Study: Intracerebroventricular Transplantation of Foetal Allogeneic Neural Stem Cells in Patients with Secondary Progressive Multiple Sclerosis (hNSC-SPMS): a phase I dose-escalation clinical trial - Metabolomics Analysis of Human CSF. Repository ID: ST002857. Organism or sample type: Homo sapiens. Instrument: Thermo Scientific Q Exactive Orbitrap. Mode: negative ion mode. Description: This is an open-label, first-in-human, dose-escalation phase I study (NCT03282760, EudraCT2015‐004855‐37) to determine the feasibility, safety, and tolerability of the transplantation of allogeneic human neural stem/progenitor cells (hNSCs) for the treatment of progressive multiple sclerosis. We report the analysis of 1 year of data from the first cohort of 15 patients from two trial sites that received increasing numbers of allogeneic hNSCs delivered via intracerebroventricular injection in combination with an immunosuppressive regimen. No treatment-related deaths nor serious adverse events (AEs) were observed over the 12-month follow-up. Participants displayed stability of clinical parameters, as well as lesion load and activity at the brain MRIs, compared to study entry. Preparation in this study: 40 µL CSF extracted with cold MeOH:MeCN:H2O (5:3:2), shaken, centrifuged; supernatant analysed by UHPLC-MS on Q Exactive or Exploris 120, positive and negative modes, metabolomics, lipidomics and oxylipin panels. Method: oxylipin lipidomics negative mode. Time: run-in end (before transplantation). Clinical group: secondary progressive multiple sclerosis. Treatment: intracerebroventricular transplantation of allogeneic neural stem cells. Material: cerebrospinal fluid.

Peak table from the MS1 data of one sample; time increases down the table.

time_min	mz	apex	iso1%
0.05	567.0890	1.9e4	-
0.07	297.9011	2.2e4	-
0.07	171.9331	2.0e4	-
0.09	208.9531	1.9e4	-
0.11	183.0664	2.0e4	-
0.12	167.0194	2.1e4	-
0.12	232.1201	1.9e4	-
0.13	180.1136	2.3e4	-
0.15	111.0075	1.9e4	-
0.15	266.1513	2.0e4	-
0.15	233.9307	2.0e4	-
0.17	246.9420	1.9e4	-
0.17	252.1355	2.2e4	-
0.19	257.9945	2.2e4	-
0.20	145.9662	1.9e4	-
0.21	135.9454	2.0e4	-
0.22	264.1356	2.2e4	-
0.22	246.1249	2.2e4	-
0.22	156.0769	2.3e4	-
0.24	204.0886	1.9e4	-
0.24	447.0827	2.0e4	-
0.25	142.0611	1.8e4	-
0.26	146.9224	1.1e5	-
0.26	339.9197	2.0e4	-
0.26	304.9150	1.9e4	-
0.26	200.0932	1.9e4	-
0.27	243.1250	2.2e4	-
0.28	281.9685	2.5e4	-
0.28	252.9968	2.0e4	-
0.30	139.9070	2.0e4	-
0.31	224.0313	5.7e4	-
0.31	213.1130	1.9e4	-
0.32	207.1247	1.9e4	-
0.32	283.2645	1.9e4	-
0.33	232.1201	2.2e4	-
0.33	391.0729	1.9e4	-
0.35	251.1151	2.8e4	-
0.35	250.1198	2.1e4	-
0.35	248.1153	2.0e4	-
0.37	195.0882	2.7e4	-
0.37	115.0289	2.3e4	-
0.37	256.1205	2.0e4	-
0.37	183.0669	3.2e4	-
0.37	196.0723	3.1e4	-
0.37	218.1044	2.7e4	-
0.37	169.0510	2.6e4	-
0.37	143.9380	2.0e4	-
0.38	186.0779	5.5e4	-
0.38	219.0885	5.1e4	-
0.38	190.0617	4.9e4	-
0.38	246.0997	2.8e4	-
0.38	212.0937	2.6e4	-
0.38	267.0725	2.0e4	-
0.38	170.0717	2.0e4	-
0.38	202.0618	2.0e4	-
0.39	178.0615	8.9e4	-
0.39	201.0776	7.2e4	-
0.39	190.0729	4.4e4	-
0.39	259.9990	2.1e4	-
0.39	187.0619	9.6e4	-
0.39	176.0459	5.5e4	-
0.39	199.0621	3.6e4	-
0.39	206.0680	2.2e4	-
0.39	143.0352	2.1e4	-
0.39	229.0840	2.1e4	-
0.40	193.0726	6.4e4	-
0.40	241.0839	2.5e4	-
0.40	108.0554	2.5e4	-
0.40	200.0573	2.5e4	-
0.40	201.1128	2.2e4	-
0.40	145.0399	2.1e4	-
0.40	225.0888	1.9e4	-
0.40	187.9282	1.9e4	-
0.40	171.9332	1.9e4	-
0.41	175.0618	1.4e5	-
0.41	107.0350	1.3e5	-
0.41	152.0456	1.1e5	-
0.41	166.0614	1.1e5	-
0.41	146.0350	9.1e4	-
0.41	155.0453	6.1e4	-
0.41	114.0184	5.0e4	-
0.41	104.0421	4.3e4	-
0.41	137.0458	3.8e4	-
0.41	168.0406	3.3e4	-
0.41	188.0572	3.2e4	-
0.41	180.0408	2.9e4	-
0.41	186.0667	2.8e4	-
0.41	196.0623	2.2e4	-
0.41	122.8930	2.1e4	-
0.41	132.0193	2.1e4	-
0.41	115.0501	2.0e4	-
0.41	272.1157	2.0e4	-
0.41	136.0506	2.8e5	-
0.41	163.0617	2.2e5	9
0.41	189.0776	1.2e5	-
0.41	140.0455	1.2e5	-
0.41	171.0668	1.1e5	-
0.41	164.0457	1.1e5	-
0.41	202.0730	7.1e4	-
0.41	173.0461	6.9e4	-
